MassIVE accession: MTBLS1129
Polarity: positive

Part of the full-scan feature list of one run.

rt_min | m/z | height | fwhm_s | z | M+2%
3.91 | 568.327 | 7.7e3 | 2 | - | -
3.91 | 562.845 | 7.2e3 | 2 | - | -
3.91 | 569.570 | 6.4e3 | 2 | 1 | -
3.92 | 568.858 | 2.5e4 | 2 | - | -
3.92 | 568.609 | 2.1e4 | 2 | 2 | -
3.92 | 569.842 | 1.5e4 | 2 | 2 | -
3.92 | 573.858 | 8.1e3 | 2 | - | -
3.92 | 591.338 | 7.9e3 | 2 | - | -
3.92 | 579.332 | 6.9e3 | 3 | - | -
3.93 | 574.106 | 9.1e4 | 2 | 2 | -
3.93 | 572.863 | 8.2e4 | 2 | 2 | -
3.93 | 757.807 | 4.9e4 | 2 | 3 | -
3.93 | 575.599 | 4.7e4 | 1 | - | -
3.93 | 575.344 | 4.2e4 | 2 | 2 | -
3.93 | 759.460 | 3.4e4 | 2 | 3 | -
3.93 | 573.617 | 2.8e4 | 2 | - | -
3.93 | 574.853 | 2.6e4 | 2 | - | -
3.93 | 570.098 | 1.8e4 | 2 | - | -
3.93 | 576.581 | 1.4e4 | 2 | 2 | -
3.93 | 576.831 | 1.2e4 | 2 | 2 | -
3.93 | 761.113 | 1.2e4 | 2 | 3 | -
3.93 | 591.086 | 1.0e4 | 2 | 2 | -
3.93 | 560.341 | 1.0e4 | 2 | - | -
3.93 | 576.100 | 1.0e4 | 1 | - | -
3.93 | 589.841 | 1.0e4 | 2 | 2 | -
3.93 | 589.598 | 9.9e3 | 2 | - | -
3.93 | 580.578 | 7.1e3 | 3 | - | -
3.93 | 575.077 | 6.2e3 | 2 | - | -
3.93 | 585.608 | 6.7e4 | 2 | - | -
3.93 | 585.865 | 2.8e4 | 2 | - | -
3.93 | 587.104 | 1.1e4 | 2 | - | -
3.93 | 571.347 | 1.1e4 | 2 | - | -
3.93 | 124.086 | 7.5e3 | 52 | - | -
3.93 | 767.471 | 6.0e3 | 4 | - | -
3.94 | 583.876 | 8.8e4 | 2 | 2 | -
3.94 | 586.351 | 4.7e4 | 2 | 2 | -
3.94 | 774.135 | 3.0e4 | 2 | 3 | -
3.94 | 579.868 | 2.8e4 | 2 | - | -
3.94 | 579.612 | 2.2e4 | 2 | 2 | -
3.94 | 581.100 | 1.7e4 | 2 | - | -
3.94 | 81.520 | 1.7e4 | 80 | - | -
3.94 | 580.854 | 1.6e4 | 2 | 2 | -
3.94 | 591.855 | 1.4e4 | 2 | - | -
3.94 | 587.837 | 1.4e4 | 2 | - | -
3.94 | 587.585 | 1.2e4 | 2 | 2 | -
3.94 | 775.789 | 1.1e4 | 2 | 3 | -
3.94 | 600.604 | 1.0e4 | 1 | - | -
3.94 | 589.089 | 6.7e3 | 2 | - | -
3.94 | 471.688 | 5.7e3 | 2 | - | -
3.94 | 594.878 | 8.9e4 | 2 | 2 | -
3.94 | 772.479 | 3.6e4 | 2 | 3 | -
3.94 | 595.632 | 3.2e4 | 2 | - | -
3.94 | 590.868 | 2.9e4 | 3 | - | -
3.94 | 596.871 | 2.7e4 | 2 | - | -
3.94 | 590.619 | 2.1e4 | 2 | 2 | -
3.94 | 790.460 | 1.1e4 | 2 | 3 | -
3.94 | 601.344 | 7.4e3 | 2 | - | -
3.95 | 596.116 | 8.7e4 | 2 | 2 | -
3.95 | 597.612 | 4.7e4 | 2 | - | -
3.95 | 787.161 | 3.9e4 | 2 | 3 | -
3.95 | 597.363 | 3.9e4 | 3 | - | -
3.95 | 788.814 | 3.0e4 | 3 | 3 | -
3.95 | 760.581 | 2.8e4 | 21 | - | -
3.95 | 592.111 | 1.8e4 | 2 | - | -
3.95 | 758.568 | 1.4e4 | 5 | - | -
3.95 | 582.354 | 1.2e4 | 3 | - | -
3.95 | 598.843 | 1.2e4 | 2 | 2 | -
3.95 | 598.593 | 1.2e4 | 2 | 2 | -
3.95 | 399.768 | 1.1e4 | 21 | 2 | -
3.95 | 480.696 | 9.5e3 | 2 | - | -
3.95 | 480.497 | 9.5e3 | 2 | - | -
3.95 | 481.691 | 8.8e3 | 2 | - | -
3.95 | 477.294 | 6.6e3 | 2 | - | -
3.95 | 482.483 | 6.5e3 | 2 | - | -
3.95 | 602.594 | 6.2e3 | 3 | - | -
3.95 | 613.347 | 6.0e3 | 1 | - | -
3.95 | 607.123 | 8.1e4 | 2 | 2 | -
3.95 | 607.875 | 2.7e4 | 2 | - | -
3.95 | 489.303 | 1.4e4 | 2 | - | -
3.95 | 609.598 | 1.0e4 | 2 | 2 | -
3.95 | 622.623 | 8.7e3 | 2 | - | -
3.95 | 491.489 | 7.3e3 | 2 | - | -
3.95 | 488.515 | 7.2e3 | 2 | - | -
3.95 | 593.607 | 7.2e3 | 2 | - | -
3.95 | 612.348 | 5.8e3 | 1 | - | -
3.96 | 605.884 | 8.5e4 | 2 | 2 | -
3.96 | 608.618 | 4.8e4 | 2 | - | -
3.96 | 608.368 | 4.2e4 | 2 | 2 | -
3.96 | 801.834 | 3.9e4 | 2 | 3 | -
3.96 | 606.638 | 3.2e4 | 2 | - | -
3.96 | 803.485 | 2.9e4 | 2 | 3 | -
3.96 | 601.879 | 2.7e4 | 2 | - | -
3.96 | 601.624 | 1.9e4 | 2 | 2 | -
3.96 | 603.116 | 1.5e4 | 2 | - | -
3.96 | 602.864 | 1.4e4 | 1 | 2 | -
3.96 | 490.498 | 1.4e4 | 2 | - | -
3.96 | 490.298 | 1.3e4 | 2 | - | -
3.96 | 609.849 | 1.3e4 | 2 | 1 | -
3.96 | 805.139 | 1.1e4 | 1 | 3 | -
3.96 | 593.360 | 9.7e3 | 2 | - | -
